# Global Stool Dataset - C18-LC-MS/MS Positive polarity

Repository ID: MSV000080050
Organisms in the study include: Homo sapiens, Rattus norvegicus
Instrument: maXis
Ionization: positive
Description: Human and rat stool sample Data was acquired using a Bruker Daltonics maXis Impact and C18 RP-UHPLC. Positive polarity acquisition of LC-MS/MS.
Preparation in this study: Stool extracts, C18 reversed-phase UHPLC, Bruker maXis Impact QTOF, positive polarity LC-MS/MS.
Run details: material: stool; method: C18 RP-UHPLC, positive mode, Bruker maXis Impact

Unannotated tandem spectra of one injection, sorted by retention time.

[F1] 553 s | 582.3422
m/z | Intensität
162.055 | 100
208.060 | 74
190.050 | 45
357.282 | 17
209.061 | 13
163.056 | 13
358.279 | 8
201.160 | 8
261.182 | 8
146.063 | 6
191.054 | 6
161.130 | 6
247.169 | 5
221.158 | 5

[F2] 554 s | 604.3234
m/z | Intensität
230.042 | 100
604.323 | 49
397.275 | 23
231.046 | 21
347.204 | 16
335.192 | 13
319.222 | 13
148.000 | 12
393.258 | 12
327.186 | 11
345.197 | 11
119.089 | 11
320.231 | 10
195.109 | 10

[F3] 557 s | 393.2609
m/z | Intensität
393.261 | 100
351.167 | 12
332.135 | 10
313.209 | 9
391.245 | 6
353.200 | 5
229.055 | 5
335.191 | 5
333.149 | 5
165.001 | 4
285.128 | 4
319.200 | 4
269.101 | 4
285.054 | 4

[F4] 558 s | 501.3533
m/z | Intensität
501.354 | 100
499.374 | 9
173.135 | 7
499.328 | 5
215.139 | 5
396.177 | 5
275.188 | 4
280.172 | 4
452.272 | 4
485.322 | 4
262.149 | 4
485.386 | 4
137.130 | 4
326.274 | 4

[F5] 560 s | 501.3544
m/z | Intensität
501.354 | 100
499.372 | 13
499.339 | 6
173.134 | 5
459.241 | 4
106.120 | 4
261.148 | 4
240.133 | 4
463.112 | 4
181.800 | 4
282.967 | 3
149.095 | 3
271.074 | 3
275.243 | 3

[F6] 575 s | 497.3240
m/z | Intensität
497.325 | 100
184.075 | 22
425.299 | 13
121.100 | 13
301.144 | 12
91.054 | 11
290.991 | 10
147.117 | 10
309.177 | 10
210.096 | 9
169.124 | 9
198.133 | 9
358.146 | 9
402.175 | 9

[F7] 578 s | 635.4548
m/z | Intensität
355.216 | 100
337.204 | 80
356.217 | 29
338.207 | 24
319.194 | 17
243.089 | 12
321.236 | 12
335.169 | 12
373.224 | 11
635.455 | 9
353.182 | 8
261.097 | 7
299.135 | 7
513.363 | 7

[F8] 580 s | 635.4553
m/z | Intensität
355.214 | 100
337.202 | 70
356.219 | 27
338.207 | 19
335.163 | 12
355.275 | 9
319.195 | 8
357.214 | 8
373.222 | 8
353.174 | 7
386.993 | 7
351.185 | 7
341.184 | 7
221.202 | 6

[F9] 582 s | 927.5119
m/z | Intensität
647.274 | 100
629.266 | 51
648.277 | 41
630.265 | 24
649.280 | 15
631.268 | 10
613.304 | 8
301.153 | 8
627.247 | 8
365.137 | 7
549.242 | 6
815.157 | 6
135.115 | 5
373.218 | 5

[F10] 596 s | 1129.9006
m/z | Intensität
359.294 | 100
360.298 | 29
341.284 | 21
323.272 | 7
361.299 | 5
149.131 | 5
263.200 | 5
342.285 | 4
209.152 | 4
177.164 | 4
249.183 | 4
245.228 | 4
699.573 | 4
195.137 | 4

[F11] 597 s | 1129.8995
m/z | Intensität
359.294 | 100
360.297 | 27
341.283 | 17
245.221 | 9
342.287 | 5
177.164 | 5
209.153 | 5
195.136 | 5
223.169 | 4
137.131 | 4
323.272 | 4
163.147 | 4
205.155 | 4
249.185 | 4

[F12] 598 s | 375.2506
m/z | Intensität
375.248 | 100
149.135 | 18
107.084 | 17
205.090 | 12
146.106 | 12
231.059 | 11
111.078 | 11
163.000 | 11
165.141 | 11
175.149 | 11
185.096 | 11
226.107 | 11
347.195 | 11
133.104 | 10
